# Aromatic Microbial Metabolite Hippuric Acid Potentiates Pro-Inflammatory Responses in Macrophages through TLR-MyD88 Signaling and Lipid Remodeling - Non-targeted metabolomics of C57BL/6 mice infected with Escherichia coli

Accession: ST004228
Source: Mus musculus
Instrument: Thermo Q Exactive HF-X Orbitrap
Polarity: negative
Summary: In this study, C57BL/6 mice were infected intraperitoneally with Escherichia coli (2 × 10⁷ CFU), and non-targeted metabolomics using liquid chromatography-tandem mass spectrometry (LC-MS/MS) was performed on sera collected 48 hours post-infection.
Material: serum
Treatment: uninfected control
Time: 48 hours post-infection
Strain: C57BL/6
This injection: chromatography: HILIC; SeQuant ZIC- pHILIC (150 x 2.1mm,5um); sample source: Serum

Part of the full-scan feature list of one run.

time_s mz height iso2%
112 904.5707 5.8e5 -
112 542.3468 4.9e5 -
112 562.3156 4.4e5 -
112 568.3269 4.2e5 -
112 516.3103 3.8e5 -
112 133.0583 3.7e5 -
112 165.0193 3.6e5 -
112 608.3469 3.6e5 -
113 152.9959 4.1e6 -
113 183.0667 2.3e6 -
113 378.2734 2.0e6 -
113 281.2414 1.8e6 -
113 125.0009 1.6e6 -
113 578.3111 1.1e6 -
113 139.0829 1.1e6 -
113 139.0847 9.3e5 -
113 207.0858 8.8e5 -
113 102.3113 7.7e5 -
113 281.1760 7.6e5 -
113 137.0009 7.6e5 -
113 102.3102 7.6e5 -
113 267.1242 7.5e5 -
113 151.0166 7.3e5 -
113 151.0401 6.7e5 -
113 163.0167 5.2e5 -
113 491.2423 4.2e5 -
113 108.8153 4.1e5 -
113 217.1083 3.7e5 -
113 843.5606 3.4e5 -
113 277.1085 3.2e5 -
113 447.2523 3.1e5 -
113 303.1276 3.0e5 -
113 432.2291 2.4e5 -
114 419.2574 2.1e6 -
114 236.0930 7.7e5 -
114 504.3105 6.7e5 -
114 538.3159 6.0e5 -
114 139.0764 5.2e5 -
114 164.0355 5.2e5 -
114 108.8142 4.6e5 -
114 503.3015 4.6e5 -
114 456.2241 4.3e5 -
114 278.7274 3.7e5 -
114 189.0030 3.3e5 -
114 139.3340 3.3e5 -
114 347.2232 3.2e5 -
115 554.3109 3.9e6 24
115 407.2210 3.3e6 -
115 204.0667 3.0e6 -
115 165.0557 2.8e6 -
115 135.0452 1.8e6 -
115 134.0843 1.7e6 -
115 269.1761 1.4e6 -
115 421.2367 8.5e5 -
115 309.1710 8.2e5 -
115 395.2206 7.3e5 -
115 253.0180 6.6e5 -
115 363.2547 5.9e5 -
115 462.2632 5.8e5 -
115 363.2313 4.8e5 -
115 203.0927 4.4e5 -
115 130.0873 3.7e5 -
115 497.2316 3.4e5 -
115 421.2730 3.2e5 -
115 308.2680 3.0e5 -
115 158.1268 2.9e5 -
115 145.3354 2.4e5 -
117 415.1979 1.4e6 -
117 528.2950 1.3e6 -
117 542.3110 1.1e6 -
117 540.3314 1.0e6 -
117 451.2472 8.6e5 -
117 556.3517 8.5e5 -
117 377.1974 8.2e5 -
117 85.0659 6.6e5 -
117 222.0265 6.4e5 -
117 107.0502 6.4e5 -
117 279.2252 6.3e5 -
117 279.2421 5.2e5 -
117 245.1032 4.7e5 -
117 146.0248 3.6e5 -
117 349.1425 3.4e5 -
117 279.7350 3.3e5 -
117 249.1500 2.7e5 -
118 131.0713 4.8e6 -
118 237.1247 4.7e6 -
118 257.1761 3.8e6 -
118 477.7395 2.0e6 -
118 425.2314 1.4e6 -
118 190.1450 1.4e6 -
118 423.2758 1.1e6 -
118 381.2051 1.0e6 -
118 267.1605 9.4e5 -
118 101.8213 9.3e5 -
118 101.8223 8.9e5 -
118 159.0663 7.8e5 -
118 144.0455 5.0e5 -
118 453.2629 4.9e5 -
118 171.0664 4.4e5 -
118 215.0927 4.3e5 -
